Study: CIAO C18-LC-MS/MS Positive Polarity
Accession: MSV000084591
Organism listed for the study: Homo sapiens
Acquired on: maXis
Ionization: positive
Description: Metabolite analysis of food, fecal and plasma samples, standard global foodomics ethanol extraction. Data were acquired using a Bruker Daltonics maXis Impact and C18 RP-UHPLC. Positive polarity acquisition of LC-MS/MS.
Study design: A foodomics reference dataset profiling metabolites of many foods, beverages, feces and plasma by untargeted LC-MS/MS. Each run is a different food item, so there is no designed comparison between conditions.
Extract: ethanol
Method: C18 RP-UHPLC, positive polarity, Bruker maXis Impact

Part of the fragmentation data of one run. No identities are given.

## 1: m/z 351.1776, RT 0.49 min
103.0533 (6);
120.0815 (100);
121.0843 (5);
131.0473 (13);
166.0865 (44);
193.0824 (4);
237.1146 (4);
293.1363 (4);
293.1670 (4);
295.1481 (5);
331.1531 (4);
349.2071 (5)

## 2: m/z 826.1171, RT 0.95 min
146.0582 (4);
188.0700 (28);
189.0726 (5);
205.0980 (10);
209.0765 (5);
622.0290 (100);
623.0293 (17)

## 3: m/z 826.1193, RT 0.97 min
146.0606 (3);
188.0699 (30);
189.0737 (6);
205.0972 (14);
209.0803 (4);
622.0286 (100);
623.0325 (20);
624.0394 (4)

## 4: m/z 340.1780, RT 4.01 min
121.0992 (19);
125.0210 (18);
139.0055 (27);
139.0744 (26);
163.0744 (18);
179.1077 (22);
181.0863 (30);
183.0628 (58);
184.0685 (14);
209.0781 (100);
277.0908 (19)

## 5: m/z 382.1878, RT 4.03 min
123.0804 (6);
145.0185 (5);
152.0616 (5);
161.0631 (4);
181.0453 (3);
189.0446 (4);
223.0912 (4);
233.0672 (5);
277.0965 (4);
303.1372 (4);
305.1616 (4);
331.1685 (6);
347.1660 (4);
349.1787 (7);
375.2019 (6);
379.6742 (10);
380.1869 (6);
382.1868 (100)

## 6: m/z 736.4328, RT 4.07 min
89.0605 (49);
111.0421 (26);
133.0848 (100);
137.0565 (31);
155.0701 (44);
177.1112 (56);
197.0770 (38);
219.1242 (20);
329.1637 (23);
330.1621 (25);
345.1490 (23);
361.1805 (24);
399.2061 (20);
403.1962 (43);
415.1922 (25);
431.1888 (23);
432.1906 (20);
719.4103 (50)

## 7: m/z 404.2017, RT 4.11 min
89.0597 (6);
99.0464 (8);
133.0855 (6);
139.0054 (5);
183.0637 (5);
189.0408 (6);
233.0711 (7);
303.1382 (7);
305.1536 (6);
331.1711 (4);
347.1668 (5);
349.1813 (7);
375.2006 (4);
391.1947 (8);
393.2109 (4);
401.1950 (5);
402.1949 (5);
404.2002 (100)

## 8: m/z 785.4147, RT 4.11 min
123.0422 (1);
255.1173 (1);
785.4138 (100)

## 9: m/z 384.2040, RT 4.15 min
89.0612 (41);
97.0647 (40);
123.0797 (100);
127.0711 (30);
133.0861 (51);
139.0072 (57);
163.0717 (42);
165.0523 (28);
181.0840 (30);
183.0609 (33);
193.0483 (29);
251.0856 (30);
349.1982 (34);
384.2022 (88)

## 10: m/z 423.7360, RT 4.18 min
69.0338 (40);
89.0594 (100);
99.0428 (38);
133.0861 (54);
139.0049 (38);
174.0725 (41);
233.0693 (62);
237.1071 (49);
251.0832 (66);
282.1187 (52);
291.1249 (46);
305.1581 (73);
331.1749 (49);
347.1609 (57);
349.1799 (43);
375.2040 (38);
393.2138 (40);
419.2315 (35)

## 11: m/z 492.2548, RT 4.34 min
83.0493 (4);
89.0609 (6);
123.0407 (4);
123.0796 (5);
137.0562 (8);
153.0201 (3);
193.0881 (4);
195.0969 (3);
209.0755 (14);
257.1885 (7);
267.1162 (6);
269.1379 (3);
283.1125 (4);
293.1351 (3);
295.1513 (4);
489.2446 (5);
489.7408 (4);
492.2535 (100)

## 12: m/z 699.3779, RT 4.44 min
89.0598 (6);
133.0850 (8);
177.1118 (4);
209.0793 (2);
211.0941 (2);
305.1526 (2);
349.1793 (2);
393.2096 (2);
437.2359 (4);
481.2609 (3);
525.2896 (2);
674.3560 (3);
677.3610 (2);
685.3471 (2);
696.3699 (12);
696.8744 (8);
697.3732 (7);
699.3773 (100)
